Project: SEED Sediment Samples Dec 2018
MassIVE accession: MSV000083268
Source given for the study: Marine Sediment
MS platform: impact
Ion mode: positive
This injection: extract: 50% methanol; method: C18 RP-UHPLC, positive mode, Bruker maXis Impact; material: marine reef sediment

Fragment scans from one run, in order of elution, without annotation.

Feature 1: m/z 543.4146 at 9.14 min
543.415,100
200.948,20
294.859,4
311.288,2
312.289,2
284.293,2
252.872,2
90.975,2
184.885,2
256.257,1

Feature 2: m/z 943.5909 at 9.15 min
943.591,100
877.551,12
226.947,6
200.948,6
794.966,5
878.551,5
794.471,4
878.053,4
158.961,3
795.472,3

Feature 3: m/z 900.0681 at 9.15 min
900.067,100
226.948,5
750.440,5
750.941,4
200.951,2
420.890,2
352.903,2
833.524,2
227.195,2
751.444,2

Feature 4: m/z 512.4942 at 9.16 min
283.259,100
512.496,96
256.259,89
257.261,21
284.261,15
228.227,10
311.288,8
184.886,7
274.268,5
312.294,5

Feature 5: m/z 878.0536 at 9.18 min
878.054,100
728.432,8
226.947,6
336.921,5
200.948,5
728.931,5
729.436,4
876.544,4
812.013,4
811.512,3

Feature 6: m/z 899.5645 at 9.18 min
899.566,100
226.946,19
833.530,10
834.030,9
158.961,9
488.877,5
750.446,4
216.935,4
420.881,4
863.052,3

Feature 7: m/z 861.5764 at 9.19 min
861.575,100
226.946,4
833.524,3
200.946,2
834.022,2
158.960,1
216.918,1
320.854,1
388.844,1
858.040,1

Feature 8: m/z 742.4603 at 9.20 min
742.461,100
200.948,42
718.768,29
719.100,20
336.923,14
719.439,11
226.947,11
404.906,9
719.773,8
158.961,7

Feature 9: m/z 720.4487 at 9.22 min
720.449,100
718.769,15
310.920,7
226.945,4
378.910,3
174.949,3
200.949,3
227.197,3
320.859,3
242.932,2

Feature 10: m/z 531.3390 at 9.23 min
531.338,100
200.947,20
158.961,10
184.883,5
226.948,4
283.259,4
190.919,3
90.975,3
326.893,3
528.390,2

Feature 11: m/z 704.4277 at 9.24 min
226.946,100
704.427,71
158.960,23
200.948,22
701.452,15
362.914,9
362.846,9
294.932,9
90.974,8
294.862,8

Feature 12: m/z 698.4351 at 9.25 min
698.435,100
226.946,8
675.079,3
158.961,3
227.194,2
674.746,2
200.947,2
90.975,1
430.901,1
664.938,1

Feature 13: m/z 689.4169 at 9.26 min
689.418,100
686.435,62
226.945,54
686.950,50
216.919,23
687.457,17
227.195,13
90.974,11
686.081,11
158.959,11

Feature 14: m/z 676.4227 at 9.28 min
676.423,100
200.947,8
674.747,5
336.918,2
227.195,2
226.949,1
404.907,1
656.068,1
639.388,1
158.960,1

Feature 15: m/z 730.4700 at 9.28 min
730.470,100
320.858,11
704.427,9
200.950,7
226.947,6
252.870,5
704.761,5
90.975,5
388.841,4
158.960,3

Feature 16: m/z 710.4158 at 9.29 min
708.456,100
676.422,28
676.925,26
200.948,20
707.443,14
689.416,11
677.422,9
677.914,6
690.088,5
707.944,5

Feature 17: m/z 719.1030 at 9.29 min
654.411,100
719.105,65
654.913,47
226.948,27
310.923,27
200.949,25
174.949,20
675.072,19
252.874,18
686.446,17

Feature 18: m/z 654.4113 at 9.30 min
654.411,100
227.197,2
226.946,1
200.949,1

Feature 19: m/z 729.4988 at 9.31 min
729.499,100
226.947,1
704.431,1
158.961,1
320.858,1
456.832,1
727.959,1

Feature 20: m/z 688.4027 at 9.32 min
654.413,100
654.911,72
686.440,67
655.415,46
226.948,18
216.917,14
158.959,13
655.917,13
685.433,13
90.973,7

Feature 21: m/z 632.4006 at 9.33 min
632.399,100
227.197,2
226.947,1
158.960,1
612.045,1
612.374,1

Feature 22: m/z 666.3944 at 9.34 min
632.399,100
632.902,69
633.403,33
633.907,12
200.948,10
663.428,6
226.946,5
664.429,4
158.964,2
311.290,2

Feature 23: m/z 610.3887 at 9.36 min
610.388,100
227.197,2
200.949,2

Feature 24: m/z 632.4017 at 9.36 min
632.402,100
226.948,28
158.962,16
362.848,4
226.869,4
294.861,4
227.198,4
200.952,4
583.701,3
612.047,3

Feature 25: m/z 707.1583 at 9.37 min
707.159,100
200.949,7
226.950,5
610.389,5
610.893,4
676.926,4
676.421,4
677.430,2
336.922,2
310.924,2

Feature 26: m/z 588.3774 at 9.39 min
588.377,100
227.198,1

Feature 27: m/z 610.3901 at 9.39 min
610.390,100
200.949,26
336.922,2
227.197,2
216.923,1
283.254,1
226.948,1
497.348,1
158.964,1
268.936,1

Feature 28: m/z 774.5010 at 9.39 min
774.500,100
625.379,14
625.878,11
226.950,5
626.380,4
200.950,4
588.377,2
158.962,2
588.881,1
368.880,1

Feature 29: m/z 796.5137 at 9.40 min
796.512,100
647.391,10
226.949,8
388.843,4
648.397,3
647.899,3
456.844,3
730.975,3
320.859,2
216.922,2

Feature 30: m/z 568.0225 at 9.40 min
566.364,100
226.948,3
158.963,2

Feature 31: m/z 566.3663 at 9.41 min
566.365,100
227.198,1
226.948,1
158.962,1

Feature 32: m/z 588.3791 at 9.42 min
588.379,100
227.199,2
200.953,1
252.876,1
184.888,1

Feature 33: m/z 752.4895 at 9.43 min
752.487,100
603.366,14
603.870,13
216.919,5
226.949,5
604.367,5
566.359,2
218.914,2
200.953,2
158.962,2

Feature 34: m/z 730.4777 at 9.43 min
730.476,100
581.353,19
581.854,12
582.357,4
226.949,2
320.861,1
566.865,1
158.961,1
582.859,1
307.259,1

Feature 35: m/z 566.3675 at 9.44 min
566.367,100
226.950,2
227.199,1
158.962,1

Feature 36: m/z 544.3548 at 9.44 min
544.354,100
227.199,1
200.950,1

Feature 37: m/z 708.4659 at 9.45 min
708.465,100
559.341,21
559.843,15
200.951,7
560.342,4
544.351,2
226.950,2
307.259,1
158.963,1
560.852,1

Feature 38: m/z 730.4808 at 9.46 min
730.478,100
320.860,4
226.950,4
200.951,3
581.352,3
497.342,3
581.857,3
541.371,3
252.875,2
664.436,2

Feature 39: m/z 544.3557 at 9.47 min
544.355,100
200.951,1

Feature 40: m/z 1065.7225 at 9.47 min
1065.723,100
226.949,1
227.200,1

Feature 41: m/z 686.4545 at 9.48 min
686.454,100
537.832,12
537.330,11
538.332,6
216.920,6
226.952,4
158.963,4
200.950,2
684.435,2
90.977,1

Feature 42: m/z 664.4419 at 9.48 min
664.440,100
515.318,19
515.818,13
226.951,6
200.952,5
516.320,5
158.960,3
252.876,1
311.286,1
346.781,1

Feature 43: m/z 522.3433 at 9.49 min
522.342,100
252.874,1
184.887,1
227.200,1

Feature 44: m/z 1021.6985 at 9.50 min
1021.698,100
227.200,1

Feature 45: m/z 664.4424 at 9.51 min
664.442,100
200.950,9
226.951,7
497.348,5
453.322,3
190.921,3
515.316,3
515.826,2
311.296,2
541.384,2

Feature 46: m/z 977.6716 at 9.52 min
977.672,100

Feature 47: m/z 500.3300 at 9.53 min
500.329,100
226.950,20
158.962,20
90.976,17
184.889,11
252.877,9
320.863,4
227.197,4
294.944,1

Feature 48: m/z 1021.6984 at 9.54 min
1021.700,100
226.950,25
158.963,10
977.666,8
410.855,7
200.951,6
336.924,5
446.900,5
378.910,5
514.886,4

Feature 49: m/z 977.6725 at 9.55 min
977.672,100
226.950,1

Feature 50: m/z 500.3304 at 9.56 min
158.963,100
226.950,68
90.977,51
500.325,18
184.889,17
252.875,16
497.378,7
185.890,5
320.863,4
159.967,4

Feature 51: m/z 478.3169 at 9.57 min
478.317,100
216.923,17
158.965,15
184.890,15
90.976,15

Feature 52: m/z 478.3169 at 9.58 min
478.314,100
216.924,60
184.888,52
475.323,47
475.282,40
309.107,29
218.914,26
226.948,25

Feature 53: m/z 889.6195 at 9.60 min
889.620,100
890.019,1

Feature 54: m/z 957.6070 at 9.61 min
889.620,100
890.624,51
891.625,14
954.690,13
953.687,11
955.693,4
892.627,4
957.618,3
226.951,2

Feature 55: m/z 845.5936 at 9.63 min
845.594,100
845.983,1

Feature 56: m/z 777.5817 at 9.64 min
777.582,100
497.344,17
200.951,7
498.349,5
226.950,4
336.922,3
368.884,3
216.923,2
158.963,2
232.914,2

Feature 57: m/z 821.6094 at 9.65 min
227.200,100
821.613,16
228.203,11
226.950,4

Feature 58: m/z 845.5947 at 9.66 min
845.595,100

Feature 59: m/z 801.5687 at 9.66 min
801.568,100

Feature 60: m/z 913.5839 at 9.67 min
845.594,100
846.594,42
226.951,33
909.660,26
910.663,25
200.951,23
913.594,17
336.924,17
847.603,15
158.963,15

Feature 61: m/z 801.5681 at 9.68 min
801.568,100
801.948,1
802.045,1

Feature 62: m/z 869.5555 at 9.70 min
801.568,100
802.571,46
226.950,12
803.569,12
869.562,5
158.963,4
200.952,3
866.641,3
804.579,3
865.629,2

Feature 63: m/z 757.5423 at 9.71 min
757.542,100

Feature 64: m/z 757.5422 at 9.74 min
757.542,100

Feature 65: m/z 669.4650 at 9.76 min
669.464,100
226.950,25
200.950,22
158.963,13
336.924,5
216.922,4
90.977,4
394.890,2
311.291,2
352.834,2

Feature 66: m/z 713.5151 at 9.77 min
713.515,100

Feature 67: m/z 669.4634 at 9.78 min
669.467,100
200.951,73
226.950,60
158.963,34
336.925,12
326.896,10
90.976,8
311.290,7
190.921,7
216.924,7

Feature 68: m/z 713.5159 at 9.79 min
713.516,100

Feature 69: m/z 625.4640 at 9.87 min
625.464,100
622.026,12
623.030,3
540.005,1
226.951,1
477.986,1
425.288,1
216.922,1
158.964,1
558.015,1

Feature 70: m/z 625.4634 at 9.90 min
622.026,100
625.463,91
623.028,22
540.006,14
226.949,7
158.962,5
477.989,5
216.923,4
475.991,4
393.969,3

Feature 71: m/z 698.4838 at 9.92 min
698.486,100
226.951,68
158.964,17
200.951,12
362.928,7
90.977,6
218.919,6
430.912,5
362.851,5
294.933,3

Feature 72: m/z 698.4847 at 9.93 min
698.484,100
226.950,64
158.964,24
200.950,20
90.976,10
362.927,6
294.864,5
216.922,4
294.942,4
218.916,4

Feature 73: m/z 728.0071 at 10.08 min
728.009,100
226.951,42
158.963,18
685.438,14
320.865,12
216.924,12
90.976,9
218.920,8
200.950,7
388.850,7

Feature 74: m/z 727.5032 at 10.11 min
727.507,100
226.951,19
200.950,17
216.921,15
685.434,10
320.863,9
252.876,7
218.921,6
158.964,6
686.454,5

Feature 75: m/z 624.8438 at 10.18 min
622.027,100
623.031,19
540.006,13
226.950,9
216.921,6
477.991,4
475.993,4
558.019,3
158.963,3
413.976,2

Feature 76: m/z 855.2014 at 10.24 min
855.204,100
226.950,17
378.915,10
310.927,7
216.922,6
446.904,5
158.964,5
430.912,3
242.938,3
90.977,3

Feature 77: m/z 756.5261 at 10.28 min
756.527,100
226.951,89
216.922,41
352.897,24
158.964,13
200.953,11
420.881,10
218.920,9
362.923,9
336.926,7

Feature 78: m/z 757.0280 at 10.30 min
226.950,100
757.027,91
216.923,39
158.964,28
352.899,24
200.952,15
420.883,13
218.919,11
294.935,9
362.923,9

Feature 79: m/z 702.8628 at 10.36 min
226.951,100
158.964,28
362.925,15
200.952,11
90.976,9
294.937,5
227.954,4
216.922,4
699.476,3
430.913,3

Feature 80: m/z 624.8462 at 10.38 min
622.028,100
623.031,17
226.950,13
540.006,13
216.921,10
477.988,5
158.963,5
90.977,3
413.978,3
558.012,3

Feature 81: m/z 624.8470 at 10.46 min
622.028,100
226.951,15
623.029,13
540.004,11
216.922,9
158.964,7
477.989,4
558.017,4
218.920,3
393.968,2

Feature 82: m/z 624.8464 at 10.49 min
622.027,100
623.029,17
226.951,16
540.005,12
216.923,12
158.963,10
477.990,5
558.022,3
218.917,3
200.950,3

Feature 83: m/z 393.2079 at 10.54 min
393.209,100
90.977,11
391.194,3
226.951,3

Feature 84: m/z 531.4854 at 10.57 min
531.483,100
200.952,20
158.963,16
90.977,11
226.950,7
190.924,3
64.978,2
201.953,2
108.991,2
528.287,2

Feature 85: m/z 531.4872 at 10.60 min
531.485,100
200.951,46
158.963,37
90.977,29
226.951,20
190.924,9
192.921,5
64.979,4
529.419,4

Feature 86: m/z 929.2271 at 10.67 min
226.952,100
929.223,81
158.964,25
352.897,23
216.924,22
420.883,22
200.953,11
362.924,11
430.908,11
488.868,11

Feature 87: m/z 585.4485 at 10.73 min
585.450,100
158.964,20
200.951,19
226.951,18
216.920,14
190.921,9
90.976,7
218.919,5
336.928,5
583.386,4

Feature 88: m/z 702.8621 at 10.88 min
226.951,100
158.963,24
362.926,13
90.976,7
294.936,6
227.954,5
200.952,5
216.920,3
430.914,3
363.930,2

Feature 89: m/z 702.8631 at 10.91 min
226.951,100
158.963,28
362.926,13
90.976,7
294.938,7
430.913,5
200.951,4
227.955,3
216.923,3

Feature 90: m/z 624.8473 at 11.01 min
622.028,100
226.950,24
623.031,19
216.921,17
158.963,10
540.008,9
477.991,5
558.018,3
200.950,3
393.972,3

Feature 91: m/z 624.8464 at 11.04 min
622.028,100
226.951,22
623.032,17
216.922,16
158.964,13
540.004,11
477.986,5
218.919,5
558.018,5
90.976,4

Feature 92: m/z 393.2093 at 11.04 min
393.209,100
90.976,10
391.199,7
158.966,7

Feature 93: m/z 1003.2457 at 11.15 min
226.951,100
362.925,31
1003.243,29
430.912,25
566.893,20
158.963,18
200.953,15
336.926,14
216.921,13
294.942,10

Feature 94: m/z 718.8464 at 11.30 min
226.952,100
158.963,33
200.949,19
90.977,15
174.953,13
216.920,12
310.922,12
336.928,11
362.927,10
243.941,10

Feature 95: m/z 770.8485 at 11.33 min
226.951,100
362.927,23
158.963,22
430.910,12
294.938,7
90.977,4
227.955,3
498.902,2
200.951,2

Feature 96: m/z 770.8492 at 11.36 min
226.952,100
158.964,21
362.926,17
430.913,13
294.939,7
90.976,6
227.955,6
200.953,3
498.902,2

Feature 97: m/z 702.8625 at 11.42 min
226.951,100
158.964,27
362.925,16
294.938,8
90.977,6
430.913,6
227.955,5
200.953,2

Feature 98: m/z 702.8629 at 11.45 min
226.951,100
158.963,23
362.927,15
294.939,6
430.913,5
90.977,5
227.954,5
228.957,2

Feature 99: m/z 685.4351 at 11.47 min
685.435,100
226.952,33
216.923,25
158.963,16
218.918,8
200.951,5
90.974,5
336.921,4
362.922,4
412.852,3

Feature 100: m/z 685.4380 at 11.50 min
685.437,100
216.922,25
226.951,24
158.963,19
218.919,8
200.951,8
90.978,7
336.931,3
352.902,2
559.522,2
